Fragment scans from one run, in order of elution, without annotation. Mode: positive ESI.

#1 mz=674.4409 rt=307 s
674.4402 7
303.2170 4
221.1386 3
215.1643 2
177.1124 7
172.1426 11
171.1389 100
133.0861 7
89.0600 8

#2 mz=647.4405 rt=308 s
647.4423 18
630.4132 4
629.4103 12
303.2180 2
177.1151 4
172.1424 12
171.1384 100
133.0857 8
89.0600 7

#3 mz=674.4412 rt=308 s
674.4424 5
303.2181 3
221.1387 2
177.1120 5
172.1423 12
171.1388 100
133.0864 9
89.0597 6

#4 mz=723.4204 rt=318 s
721.4297 16
720.4437 4
703.3038 4
598.2958 3
586.3107 3
481.2686 4
437.1938 6
429.2691 3
423.1905 4
414.2607 4
413.2678 11
412.2583 22
411.2508 100
384.0173 3
373.2716 3
353.2141 5
352.1820 3
348.2061 3
324.2745 4
285.1891 4
205.1646 3
159.1448 4
157.0844 3
147.1159 3
135.1155 4
133.0868 5
91.0590 3
89.0639 3

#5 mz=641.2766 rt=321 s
641.2794 100
639.4101 6
639.3042 27
616.0445 5
583.2596 7
582.2618 12
581.2574 32
580.3342 5
580.2806 6
579.2913 5
561.2887 6
522.2386 8
521.2341 18
461.2095 5
401.1935 10
323.2556 7
314.0166 5
259.1711 8
200.1508 7
199.1494 30
178.1077 4
162.1031 5
157.1039 13
145.0986 8
144.0954 6
144.0748 5
131.0840 5
115.0524 5

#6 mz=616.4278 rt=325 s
616.4350 85
559.2695 39
557.3079 37
540.0068 69
477.9894 64
475.9956 100
455.9886 64
413.9769 44
393.9690 59
351.9581 41
331.9567 51
329.9597 87
291.9457 41
290.9277 60
289.9434 81
287.9485 87
269.9367 42
267.9417 80
257.1878 41
248.9177 59
247.9321 73
246.9201 75
245.9365 53
243.9405 42
229.9209 53
212.9197 68
199.1494 38
185.1545 71

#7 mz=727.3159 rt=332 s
727.3127 100
725.3336 55
675.4812 5
667.2974 29
665.3137 8
608.2776 9
607.2782 8
605.3151 7
576.4382 6
414.2693 5
413.2654 19
412.2438 7
367.1935 8
323.2550 6
285.1837 12
235.0892 5
225.1626 14
184.1230 7
177.1090 7
170.1070 5
169.0993 6
157.1048 6
152.1555 5
145.1098 5
143.0844 5
133.0899 9
121.1039 5
81.0316 5

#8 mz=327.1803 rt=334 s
327.1766 100
325.2490 4
325.1779 7
310.2038 4
267.2073 9
251.1125 4
237.1556 4
224.1768 4
217.1622 5
212.2319 5
207.1764 8
199.0437 4
195.1200 4
187.1494 4
186.0302 5
185.0031 6
169.1205 4
165.1597 4
149.1328 5
135.1149 4
131.0846 7
131.0499 5
129.0688 6
108.0906 5
105.0718 5
95.0145 5
91.0535 4
89.0581 6

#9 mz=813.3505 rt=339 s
813.3481 100
811.3731 50
810.4117 4
806.4785 4
780.2344 5
754.3215 12
753.3394 21
752.3716 5
751.3456 10
693.3065 17
633.2915 9
632.3202 4
573.2878 4
500.2769 5
437.2309 4
409.2495 4
311.2048 12
251.1834 8
247.2027 5
206.0561 6
196.1121 4
183.1169 6
177.1089 5
173.1253 4
171.1207 4
163.1227 5
145.0986 8
133.0802 7

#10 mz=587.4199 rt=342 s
587.4189 18
570.3923 7
569.3894 23
200.1735 13
199.1701 100
177.1122 2
133.0866 6
89.0601 5

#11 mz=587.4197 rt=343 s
587.4191 15
570.3924 6
569.3895 19
200.1733 14
199.1700 100
133.0854 5
89.0600 3

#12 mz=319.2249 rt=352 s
319.2224 100
314.8572 8
301.2060 6
295.8745 5
281.2336 5
275.1217 6
270.2711 6
247.1549 5
184.2061 5
169.0983 4
143.0841 7
137.1313 8
137.0922 5
114.9801 8
109.1014 4
107.0833 8

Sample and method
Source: Homo sapiens
Acquired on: maXis
Study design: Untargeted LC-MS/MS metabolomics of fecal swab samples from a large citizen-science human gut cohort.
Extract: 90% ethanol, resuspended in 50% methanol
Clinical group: unhealthy (not otherwise specified)
Material: feces
Data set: AmericanGut3K dataset
Keywords: Fecal
